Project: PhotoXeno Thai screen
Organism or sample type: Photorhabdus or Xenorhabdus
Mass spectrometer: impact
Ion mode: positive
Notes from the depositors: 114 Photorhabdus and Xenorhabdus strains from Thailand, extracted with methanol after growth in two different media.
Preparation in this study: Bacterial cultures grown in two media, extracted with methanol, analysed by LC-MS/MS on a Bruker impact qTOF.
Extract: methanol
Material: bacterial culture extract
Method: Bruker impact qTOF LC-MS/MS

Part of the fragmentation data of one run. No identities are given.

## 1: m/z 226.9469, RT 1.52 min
130.064 (279)
140.143 (212)
155.060 (1000)
156.063 (321)
156.076 (291)
158.963 (994)
159.968 (224)
182.086 (297)
183.092 (249)
212.120 (485)

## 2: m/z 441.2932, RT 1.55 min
175.034 (1000)
213.123 (203)
287.043 (103)
305.087 (67)
309.083 (92)
313.078 (70)
315.157 (96)
330.139 (80)
370.174 (67)
441.297 (699)

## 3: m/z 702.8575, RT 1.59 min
175.034 (1000)
264.131 (59)
273.081 (39)
327.079 (68)
349.061 (38)
395.066 (149)
396.111 (90)
441.297 (129)
442.120 (81)
479.125 (146)

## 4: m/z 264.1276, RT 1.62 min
97.968 (163)
98.059 (228)
107.048 (1000)
108.052 (131)
113.070 (105)
136.075 (434)
137.078 (81)
154.073 (156)
155.081 (175)
264.132 (168)

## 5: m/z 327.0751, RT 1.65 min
98.059 (69)
116.070 (1000)
127.086 (139)
141.102 (200)
169.097 (90)
175.034 (525)
183.150 (56)
186.124 (254)
187.108 (199)
213.123 (474)

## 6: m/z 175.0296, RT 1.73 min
101.002 (256)
103.054 (281)
118.064 (263)
128.048 (174)
129.070 (89)
130.065 (1000)
131.068 (86)
132.044 (179)
156.067 (86)
157.074 (297)

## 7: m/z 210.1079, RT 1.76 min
98.059 (286)
105.068 (447)
115.053 (258)
117.056 (180)
120.079 (178)
128.060 (209)
129.069 (403)
132.080 (602)
133.064 (1000)
150.090 (694)

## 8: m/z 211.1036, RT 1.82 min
129.069 (218)
131.047 (54)
132.080 (453)
133.064 (432)
141.102 (171)
150.091 (1000)
151.094 (101)
174.093 (143)
183.150 (46)
192.102 (427)

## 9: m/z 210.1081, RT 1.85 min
103.053 (237)
105.069 (456)
107.048 (208)
115.054 (249)
117.056 (189)
129.069 (377)
131.049 (239)
132.080 (486)
133.064 (1000)
150.091 (574)

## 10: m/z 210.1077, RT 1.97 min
103.053 (161)
105.069 (545)
115.054 (262)
117.057 (117)
120.080 (171)
128.062 (146)
129.069 (421)
132.080 (737)
133.064 (1000)
150.091 (745)

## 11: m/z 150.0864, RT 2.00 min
103.054 (1000)
106.072 (147)
109.075 (175)
110.035 (175)
115.052 (181)
117.059 (181)
122.084 (232)
128.065 (153)
131.050 (220)
135.030 (271)

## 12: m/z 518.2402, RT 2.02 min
105.065 (64)
116.070 (134)
136.075 (138)
261.123 (1000)
262.127 (138)
286.104 (181)
304.115 (78)
375.187 (69)
385.172 (143)
403.182 (88)

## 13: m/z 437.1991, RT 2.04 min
110.070 (81)
116.070 (311)
120.080 (59)
141.100 (63)
157.098 (71)
169.133 (79)
200.140 (150)
201.123 (53)
213.123 (1000)
214.127 (86)

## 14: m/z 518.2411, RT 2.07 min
105.065 (65)
116.070 (92)
136.076 (103)
215.140 (68)
261.123 (1000)
262.127 (129)
286.104 (174)
304.113 (90)
385.172 (112)
403.184 (87)

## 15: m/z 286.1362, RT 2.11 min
110.071 (116)
116.070 (1000)
117.073 (56)
129.102 (60)
143.117 (77)
146.058 (77)
173.092 (479)
187.106 (88)
193.097 (75)
221.092 (85)

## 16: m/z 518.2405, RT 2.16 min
105.065 (50)
116.070 (100)
136.075 (137)
215.139 (50)
261.123 (1000)
262.127 (150)
286.104 (172)
304.114 (77)
385.172 (88)
403.184 (58)

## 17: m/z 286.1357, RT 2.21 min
98.059 (65)
110.071 (119)
116.070 (1000)
143.117 (93)
173.092 (130)
174.056 (59)
187.107 (69)
192.091 (78)
193.096 (61)
221.090 (90)

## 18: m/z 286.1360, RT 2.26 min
110.070 (198)
114.091 (87)
116.070 (1000)
129.102 (82)
143.118 (140)
173.092 (83)
183.058 (118)
187.108 (116)
192.090 (84)
221.093 (80)

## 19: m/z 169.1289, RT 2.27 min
107.059 (188)
108.066 (194)
111.985 (529)
117.057 (214)
120.080 (174)
121.077 (1000)
122.083 (487)
123.092 (163)
124.111 (208)
132.043 (366)

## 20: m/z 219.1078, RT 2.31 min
117.057 (1000)
118.064 (673)
128.061 (260)
129.069 (590)
130.065 (531)
132.079 (277)
143.072 (401)
146.059 (485)
156.081 (969)
158.096 (286)

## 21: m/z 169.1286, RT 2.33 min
107.060 (208)
108.067 (319)
111.984 (389)
121.075 (1000)
122.083 (403)
128.050 (182)
130.064 (150)
132.043 (142)
132.082 (162)
153.995 (173)

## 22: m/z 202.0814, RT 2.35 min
115.053 (201)
117.056 (1000)
118.064 (756)
128.061 (404)
129.069 (653)
130.065 (498)
132.081 (149)
143.072 (377)
146.060 (238)
156.080 (676)

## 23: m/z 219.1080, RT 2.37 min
117.057 (1000)
118.064 (749)
128.061 (267)
129.069 (591)
130.065 (529)
132.080 (253)
143.072 (332)
146.060 (474)
156.080 (928)
158.096 (262)

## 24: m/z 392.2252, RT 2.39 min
109.075 (212)
116.070 (75)
136.087 (356)
147.055 (157)
197.129 (1000)
198.131 (88)
202.086 (170)
234.124 (77)
249.172 (184)
277.166 (110)

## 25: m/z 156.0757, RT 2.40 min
103.052 (116)
115.053 (238)
116.061 (143)
117.056 (418)
127.053 (108)
128.062 (702)
129.068 (404)
130.064 (481)
143.072 (1000)
154.064 (148)

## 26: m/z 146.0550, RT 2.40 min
103.053 (420)
106.064 (352)
117.057 (808)
118.065 (516)
128.061 (203)
130.065 (1000)
131.073 (576)
132.075 (174)
143.073 (257)
144.080 (203)

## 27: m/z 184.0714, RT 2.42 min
109.040 (351)
115.053 (490)
117.057 (363)
128.061 (1000)
129.068 (802)
144.044 (897)
154.066 (492)
156.080 (667)
166.065 (299)
184.075 (513)

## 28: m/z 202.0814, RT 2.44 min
115.053 (164)
117.057 (1000)
118.064 (731)
128.061 (393)
129.069 (611)
130.065 (433)
143.072 (350)
146.059 (243)
156.080 (674)
157.087 (164)

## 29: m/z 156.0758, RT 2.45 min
103.053 (127)
115.053 (311)
117.056 (668)
127.053 (186)
128.061 (1000)
129.069 (508)
130.064 (466)
142.064 (123)
143.072 (845)
154.064 (433)

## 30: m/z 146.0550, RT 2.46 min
103.054 (215)
106.065 (108)
117.056 (367)
118.064 (1000)
130.066 (181)
131.049 (166)
131.073 (476)
143.072 (245)
144.080 (490)
146.059 (104)

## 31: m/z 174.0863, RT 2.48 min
101.002 (201)
105.069 (144)
115.053 (240)
117.056 (515)
118.063 (237)
128.052 (168)
129.067 (145)
130.064 (487)
132.044 (195)
132.080 (1000)

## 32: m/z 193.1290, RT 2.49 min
98.059 (715)
100.075 (323)
112.026 (75)
124.111 (681)
137.071 (100)
141.138 (212)
153.065 (213)
154.073 (1000)
155.078 (71)
169.134 (353)

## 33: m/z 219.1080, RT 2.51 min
117.057 (984)
118.064 (768)
128.061 (265)
129.069 (605)
130.065 (513)
143.072 (389)
144.080 (285)
146.060 (508)
156.080 (1000)
158.096 (273)

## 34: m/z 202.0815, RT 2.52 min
117.057 (1000)
118.064 (695)
128.061 (359)
129.069 (553)
130.065 (405)
143.072 (331)
146.060 (242)
156.080 (670)
157.087 (154)
158.096 (151)

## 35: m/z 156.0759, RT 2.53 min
115.054 (261)
116.060 (136)
117.057 (612)
127.054 (185)
128.061 (1000)
129.069 (263)
130.065 (327)
142.065 (90)
143.073 (632)
154.065 (255)

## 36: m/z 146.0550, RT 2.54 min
103.053 (298)
106.064 (118)
115.054 (140)
117.057 (374)
118.064 (1000)
130.062 (126)
131.048 (259)
131.072 (896)
143.071 (230)
144.080 (771)

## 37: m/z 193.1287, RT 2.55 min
98.059 (790)
100.075 (388)
112.026 (67)
121.075 (61)
124.111 (605)
137.070 (79)
141.138 (207)
153.065 (207)
154.073 (1000)
169.133 (421)

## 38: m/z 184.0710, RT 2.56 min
115.053 (552)
128.061 (1000)
129.069 (629)
130.063 (303)
144.044 (950)
144.079 (331)
145.052 (274)
154.064 (465)
156.079 (303)
160.075 (396)

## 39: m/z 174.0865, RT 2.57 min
101.002 (272)
117.057 (1000)
118.063 (324)
128.049 (653)
128.061 (686)
129.068 (232)
130.066 (680)
132.044 (580)
132.080 (713)
133.048 (182)

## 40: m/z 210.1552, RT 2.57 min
95.059 (118)
121.075 (352)
122.082 (346)
123.054 (144)
149.070 (170)
150.078 (376)
151.085 (575)
177.103 (152)
193.134 (1000)
194.137 (117)

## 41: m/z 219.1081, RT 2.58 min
117.056 (979)
118.064 (723)
128.061 (264)
129.069 (608)
130.065 (544)
143.072 (405)
144.080 (315)
146.060 (504)
156.080 (1000)
158.096 (282)

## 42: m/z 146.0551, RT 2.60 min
103.053 (539)
106.065 (399)
115.053 (262)
117.056 (717)
118.063 (732)
128.049 (134)
130.064 (1000)
131.071 (510)
143.072 (375)
144.079 (382)

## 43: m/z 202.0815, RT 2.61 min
115.053 (175)
117.056 (1000)
118.064 (633)
128.061 (371)
129.069 (572)
130.065 (374)
143.072 (361)
146.060 (232)
156.080 (633)
157.087 (141)

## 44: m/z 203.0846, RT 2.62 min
117.057 (1000)
118.064 (709)
128.061 (356)
129.069 (561)
130.065 (389)
132.080 (138)
143.072 (349)
146.059 (237)
156.080 (659)
157.086 (141)

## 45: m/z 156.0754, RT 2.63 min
103.055 (101)
115.054 (306)
117.057 (317)
127.053 (136)
128.061 (1000)
129.068 (431)
130.065 (481)
142.065 (118)
143.073 (560)
154.065 (339)

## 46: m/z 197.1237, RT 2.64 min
98.059 (687)
100.075 (333)
117.057 (641)
118.064 (368)
124.111 (625)
129.069 (396)
130.064 (301)
154.073 (1000)
156.080 (408)
169.133 (305)

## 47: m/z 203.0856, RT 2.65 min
115.053 (149)
117.057 (1000)
118.064 (702)
128.061 (359)
129.069 (636)
130.065 (398)
132.080 (164)
143.072 (345)
146.060 (246)
156.080 (661)

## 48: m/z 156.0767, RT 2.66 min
115.054 (208)
117.056 (630)
127.053 (238)
128.061 (1000)
129.068 (348)
130.064 (371)
142.065 (172)
143.072 (682)
154.065 (390)
156.080 (222)

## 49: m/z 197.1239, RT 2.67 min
98.059 (689)
100.075 (349)
117.056 (678)
118.064 (488)
124.111 (629)
129.069 (437)
130.065 (292)
154.073 (1000)
156.080 (482)
169.133 (350)

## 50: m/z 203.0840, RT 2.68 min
115.053 (169)
117.056 (1000)
118.064 (707)
128.061 (376)
129.069 (648)
130.065 (410)
143.072 (361)
146.059 (287)
156.080 (704)
157.087 (169)

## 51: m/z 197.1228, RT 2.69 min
98.059 (654)
100.075 (353)
117.056 (1000)
118.064 (637)
124.111 (611)
128.061 (365)
129.069 (518)
143.072 (355)
154.073 (985)
156.080 (585)

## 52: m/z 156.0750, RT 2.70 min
103.053 (158)
110.083 (102)
115.053 (388)
117.056 (586)
127.055 (181)
128.061 (1000)
129.069 (502)
130.065 (533)
143.073 (957)
154.065 (477)

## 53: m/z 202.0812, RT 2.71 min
115.053 (175)
117.056 (1000)
118.064 (649)
128.061 (377)
129.069 (573)
130.065 (379)
142.064 (138)
143.072 (340)
146.059 (187)
156.080 (567)

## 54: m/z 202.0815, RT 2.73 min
115.053 (150)
117.056 (1000)
118.064 (684)
128.061 (380)
129.069 (539)
130.065 (356)
143.072 (316)
146.060 (242)
156.080 (637)
157.087 (160)

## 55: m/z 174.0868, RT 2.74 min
104.049 (240)
115.054 (264)
117.057 (856)
118.063 (197)
128.048 (619)
128.061 (292)
130.065 (710)
132.044 (649)
132.080 (1000)
146.060 (338)

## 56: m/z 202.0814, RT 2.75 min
115.053 (179)
117.057 (1000)
118.064 (665)
128.061 (383)
129.069 (595)
130.065 (396)
143.072 (350)
146.060 (211)
156.080 (647)
157.087 (139)

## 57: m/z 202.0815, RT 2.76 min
115.053 (161)
117.057 (1000)
118.064 (688)
128.061 (340)
129.069 (582)
130.065 (390)
143.072 (322)
146.060 (242)
156.080 (632)
157.087 (149)

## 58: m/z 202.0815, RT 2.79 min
115.053 (154)
117.057 (1000)
118.064 (635)
128.061 (373)
129.069 (542)
130.065 (360)
143.072 (336)
146.060 (202)
156.080 (598)
157.087 (141)

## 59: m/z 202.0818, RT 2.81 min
117.057 (1000)
118.064 (711)
128.061 (374)
129.069 (618)
130.065 (404)
143.072 (349)
146.060 (272)
156.080 (647)
157.087 (149)
158.096 (142)

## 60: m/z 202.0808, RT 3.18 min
117.056 (1000)
118.063 (727)
128.061 (286)
129.069 (693)
130.065 (394)
142.065 (156)
143.072 (537)
146.059 (337)
156.080 (731)
157.086 (158)

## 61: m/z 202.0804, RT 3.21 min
115.054 (180)
117.057 (1000)
118.064 (686)
128.061 (470)
129.069 (733)
130.065 (404)
142.063 (225)
143.073 (409)
146.059 (307)
156.080 (818)

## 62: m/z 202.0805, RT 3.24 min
115.054 (135)
117.056 (1000)
118.064 (676)
128.061 (390)
129.069 (631)
130.066 (399)
143.073 (356)
146.059 (231)
156.080 (765)
157.087 (146)

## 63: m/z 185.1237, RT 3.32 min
97.968 (314)
112.111 (1000)
114.090 (419)
115.054 (295)
116.049 (423)
125.070 (235)
130.064 (237)
140.106 (423)
142.064 (209)
144.044 (979)

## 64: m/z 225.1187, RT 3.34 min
108.043 (289)
110.070 (60)
114.055 (50)
125.070 (1000)
130.066 (49)
153.101 (218)
158.028 (309)
181.097 (460)
186.058 (48)
212.038 (476)

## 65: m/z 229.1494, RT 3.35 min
108.043 (449)
125.070 (915)
130.065 (198)
143.072 (302)
153.102 (136)
158.027 (619)
158.096 (629)
168.080 (210)
181.097 (458)
212.037 (1000)

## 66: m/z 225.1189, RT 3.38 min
108.043 (317)
112.021 (58)
125.070 (450)
131.015 (71)
153.101 (69)
153.995 (77)
158.027 (647)
181.100 (109)
186.058 (67)
212.037 (1000)

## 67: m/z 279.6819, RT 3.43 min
120.080 (378)
191.086 (546)
192.093 (894)
193.096 (142)
202.078 (144)
203.085 (263)
205.100 (137)
206.151 (200)
220.088 (1000)
221.091 (169)

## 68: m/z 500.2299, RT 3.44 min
116.070 (982)
185.056 (526)
215.139 (172)
240.099 (284)
258.108 (230)
268.092 (1000)
286.104 (724)
339.166 (205)
367.160 (579)
385.172 (252)

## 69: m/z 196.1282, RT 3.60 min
108.080 (1000)
109.083 (129)
122.060 (129)
134.060 (103)
136.075 (122)
140.070 (271)
153.078 (417)
154.085 (516)
165.102 (148)
178.123 (99)

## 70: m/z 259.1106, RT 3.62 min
98.059 (180)
103.052 (269)
107.049 (359)
110.070 (286)
120.080 (468)
121.063 (246)
129.100 (304)
130.065 (1000)
130.085 (203)
170.060 (272)

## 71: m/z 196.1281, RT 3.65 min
98.059 (200)
108.080 (1000)
122.059 (196)
136.075 (192)
136.100 (128)
140.070 (347)
150.128 (168)
153.078 (441)
154.086 (708)
178.123 (134)

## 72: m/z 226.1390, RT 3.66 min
106.064 (156)
115.053 (138)
120.080 (220)
125.071 (180)
134.060 (188)
138.091 (296)
152.070 (1000)
170.082 (245)
183.090 (297)
184.096 (360)

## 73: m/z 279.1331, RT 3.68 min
116.070 (108)
120.080 (1000)
191.085 (558)
192.093 (830)
193.096 (157)
202.078 (152)
203.085 (243)
205.101 (164)
220.088 (877)
221.091 (134)

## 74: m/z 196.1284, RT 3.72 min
98.059 (186)
106.064 (141)
108.080 (1000)
122.060 (157)
135.102 (119)
136.076 (197)
140.070 (407)
150.127 (150)
153.077 (457)
154.086 (490)

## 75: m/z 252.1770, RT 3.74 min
121.076 (78)
122.083 (78)
123.054 (66)
123.091 (81)
149.071 (114)
150.078 (169)
151.085 (325)
177.102 (76)
193.133 (1000)
194.136 (100)

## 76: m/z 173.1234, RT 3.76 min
103.053 (197)
104.048 (302)
107.000 (123)
117.058 (484)
118.064 (762)
128.049 (819)
129.044 (222)
130.064 (359)
132.043 (1000)
145.075 (144)

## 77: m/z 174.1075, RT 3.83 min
104.048 (291)
117.058 (301)
118.065 (709)
128.049 (889)
128.107 (419)
130.064 (274)
131.062 (174)
132.043 (1000)
132.102 (351)
146.059 (375)

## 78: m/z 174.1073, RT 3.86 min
104.049 (247)
117.055 (213)
118.063 (397)
128.049 (790)
128.106 (470)
130.064 (307)
131.058 (132)
132.044 (1000)
132.100 (359)
133.047 (187)

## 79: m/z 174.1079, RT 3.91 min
95.058 (297)
104.049 (402)
118.064 (632)
128.049 (996)
128.106 (1000)
130.065 (333)
132.043 (891)
132.100 (303)
133.051 (289)
136.099 (308)

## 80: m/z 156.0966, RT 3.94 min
115.052 (591)
116.975 (203)
117.058 (339)
127.053 (166)
128.061 (166)
129.069 (166)
130.066 (279)
142.064 (269)
143.073 (495)
144.080 (1000)

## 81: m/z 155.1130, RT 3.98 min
95.059 (146)
96.069 (135)
112.061 (156)
115.052 (297)
117.056 (499)
128.061 (143)
130.065 (284)
131.073 (151)
143.072 (368)
144.080 (1000)

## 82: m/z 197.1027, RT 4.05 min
115.053 (60)
128.061 (298)
129.069 (465)
149.107 (85)
154.065 (423)
155.070 (181)
156.079 (172)
181.076 (393)
182.084 (1000)
183.086 (88)

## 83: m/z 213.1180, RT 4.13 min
98.059 (825)
112.026 (79)
114.090 (294)
138.127 (496)
153.066 (173)
154.073 (1000)
155.078 (121)
155.154 (198)
183.149 (297)
211.144 (483)

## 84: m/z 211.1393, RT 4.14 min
98.059 (775)
114.090 (318)
127.085 (66)
137.070 (75)
138.127 (519)
153.066 (177)
154.073 (1000)
155.078 (83)
155.153 (193)
183.149 (336)

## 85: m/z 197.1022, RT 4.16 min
121.074 (174)
128.061 (408)
129.069 (547)
149.106 (276)
154.066 (379)
155.070 (211)
156.080 (194)
181.075 (408)
182.084 (1000)
183.087 (193)

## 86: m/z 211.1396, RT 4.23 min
98.059 (759)
112.027 (64)
114.091 (381)
127.086 (69)
138.127 (459)
153.066 (150)
154.073 (1000)
155.078 (106)
155.154 (218)
183.149 (375)

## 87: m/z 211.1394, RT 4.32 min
98.059 (453)
110.059 (72)
114.090 (1000)
127.086 (88)
138.127 (513)
153.065 (83)
154.073 (409)
155.154 (84)
166.123 (108)
183.149 (250)

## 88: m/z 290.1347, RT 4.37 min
98.059 (87)
114.091 (103)
116.016 (99)
138.127 (65)
142.068 (62)
144.080 (46)
183.150 (86)
211.144 (1000)
212.148 (126)
245.096 (53)

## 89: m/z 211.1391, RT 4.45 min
98.059 (782)
103.053 (348)
114.090 (410)
120.080 (1000)
121.083 (107)
127.086 (81)
138.127 (363)
154.073 (210)
155.154 (71)
183.149 (187)

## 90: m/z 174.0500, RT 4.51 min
101.038 (75)
104.049 (315)
117.057 (247)
118.065 (674)
128.049 (958)
129.045 (215)
130.065 (292)
132.044 (1000)
145.075 (82)
146.060 (259)

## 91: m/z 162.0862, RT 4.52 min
103.053 (1000)
104.056 (68)
105.043 (53)
105.069 (67)
107.049 (57)
117.056 (55)
118.062 (55)
120.080 (901)
143.072 (51)
144.080 (146)

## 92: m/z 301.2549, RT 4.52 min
116.069 (186)
118.064 (244)
128.049 (232)
130.065 (132)
132.044 (535)
145.075 (230)
146.060 (496)
173.071 (188)
174.055 (1000)
175.059 (80)

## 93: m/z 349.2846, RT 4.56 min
114.090 (313)
116.070 (150)
142.086 (340)
146.059 (159)
159.091 (200)
188.071 (1000)
189.074 (131)
205.097 (354)
227.176 (148)
340.260 (163)

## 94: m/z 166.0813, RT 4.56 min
103.053 (1000)
104.056 (134)
105.044 (56)
118.065 (44)
120.080 (882)
121.083 (86)

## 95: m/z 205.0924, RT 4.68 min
103.053 (278)
115.054 (258)
117.057 (201)
118.064 (1000)
120.080 (561)
130.065 (521)
132.080 (359)
143.072 (253)
144.080 (272)
146.059 (424)

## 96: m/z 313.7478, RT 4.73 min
114.090 (1000)
142.086 (690)
143.089 (64)
185.165 (177)
188.176 (189)
196.133 (72)
213.160 (323)
227.176 (66)
301.260 (73)
313.751 (93)

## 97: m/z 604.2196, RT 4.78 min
213.123 (1000)
229.097 (498)
245.129 (342)
277.103 (222)
296.197 (283)
360.192 (807)
361.195 (143)
395.265 (600)
457.172 (291)
604.225 (504)

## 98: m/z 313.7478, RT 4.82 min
114.091 (1000)
142.086 (914)
143.089 (77)
185.165 (237)
188.176 (269)
213.160 (371)
220.168 (67)
227.175 (124)
301.260 (120)
313.752 (110)

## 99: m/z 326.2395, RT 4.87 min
114.090 (1000)
115.093 (62)
116.070 (103)
120.080 (62)
142.086 (302)
158.100 (61)
169.134 (51)
188.176 (57)
217.137 (104)
245.131 (159)

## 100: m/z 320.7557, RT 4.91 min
114.090 (1000)
115.094 (62)
142.086 (882)
143.089 (70)
188.176 (228)
196.133 (70)
199.180 (146)
227.175 (408)
301.260 (95)
320.760 (106)

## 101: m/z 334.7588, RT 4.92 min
112.086 (79)
114.090 (1000)
142.086 (708)
185.165 (232)
199.180 (90)
213.161 (286)
227.176 (91)
230.198 (154)
326.246 (262)
334.763 (106)

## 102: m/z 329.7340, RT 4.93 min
112.086 (107)
114.091 (1000)
116.070 (123)
142.086 (793)
185.165 (236)
188.070 (106)
213.161 (246)
227.175 (122)
230.198 (76)
326.246 (185)

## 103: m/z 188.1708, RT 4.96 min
116.050 (466)
118.064 (371)
130.063 (344)
142.064 (157)
143.072 (262)
144.044 (1000)
144.078 (207)
145.048 (190)
146.061 (325)
164.108 (157)

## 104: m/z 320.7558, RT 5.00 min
114.090 (1000)
142.086 (937)
143.089 (75)
188.176 (281)
196.133 (88)
199.180 (144)
227.175 (554)
228.179 (65)
301.260 (121)
320.760 (124)

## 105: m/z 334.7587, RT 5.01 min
114.090 (1000)
115.094 (66)
142.086 (854)
185.165 (352)
213.160 (388)
227.176 (136)
230.197 (155)
326.245 (360)
327.248 (65)
334.762 (95)

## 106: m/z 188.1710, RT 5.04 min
103.053 (112)
115.053 (167)
117.068 (349)
118.065 (181)
128.050 (103)
143.072 (289)
144.080 (1000)
145.084 (97)
164.110 (97)
169.075 (142)

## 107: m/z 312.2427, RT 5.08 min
114.091 (1000)
116.070 (338)
128.106 (221)
142.086 (790)
185.163 (165)
188.177 (429)
199.181 (212)
213.160 (235)
227.175 (579)
309.181 (147)

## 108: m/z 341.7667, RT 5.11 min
114.090 (1000)
115.094 (61)
142.086 (737)
199.181 (247)
213.169 (103)
227.175 (285)
230.197 (138)
326.255 (84)
340.259 (264)
341.771 (93)

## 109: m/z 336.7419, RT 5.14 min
114.090 (1000)
131.129 (39)
142.086 (793)
185.165 (68)
199.180 (268)
213.168 (88)
227.175 (335)
230.197 (145)
326.254 (89)

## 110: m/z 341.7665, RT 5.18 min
114.090 (1000)
142.086 (803)
185.165 (62)
199.180 (283)
213.168 (97)
227.175 (405)
230.197 (161)
326.254 (95)
340.259 (404)
341.771 (149)

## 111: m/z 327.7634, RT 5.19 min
100.111 (859)
114.090 (1000)
128.106 (322)
142.086 (876)
156.101 (260)
188.176 (264)
199.180 (191)
202.191 (110)
227.175 (467)
327.768 (175)

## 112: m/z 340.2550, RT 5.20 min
114.090 (1000)
142.086 (811)
143.089 (60)
185.165 (63)
199.180 (264)
213.168 (93)
227.175 (417)
230.197 (162)
326.254 (94)
340.259 (399)

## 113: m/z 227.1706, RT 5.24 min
111.054 (503)
130.064 (931)
136.111 (349)
137.068 (333)
169.080 (540)
182.116 (318)
183.092 (831)
184.101 (1000)
185.104 (328)
212.092 (995)

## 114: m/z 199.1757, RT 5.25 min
98.058 (991)
100.076 (353)
106.028 (666)
115.052 (356)
124.111 (523)
130.066 (564)
143.071 (293)
154.073 (1000)
169.134 (555)
197.130 (300)

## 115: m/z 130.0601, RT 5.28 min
95.046 (45)
101.040 (51)
102.032 (34)
102.044 (53)
103.053 (1000)
104.056 (134)
105.044 (51)
106.047 (91)
128.048 (144)

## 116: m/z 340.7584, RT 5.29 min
100.111 (121)
114.090 (1000)
142.086 (837)
143.089 (66)
185.165 (181)
199.180 (292)
213.162 (148)
227.175 (396)
230.197 (150)
326.248 (126)

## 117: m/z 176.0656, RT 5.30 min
103.053 (187)
130.065 (1000)
131.068 (100)

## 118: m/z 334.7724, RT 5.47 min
100.111 (1000)
114.090 (578)
128.107 (482)
142.086 (511)
156.101 (392)
199.180 (133)
202.191 (234)
227.176 (265)
241.191 (211)
334.775 (166)
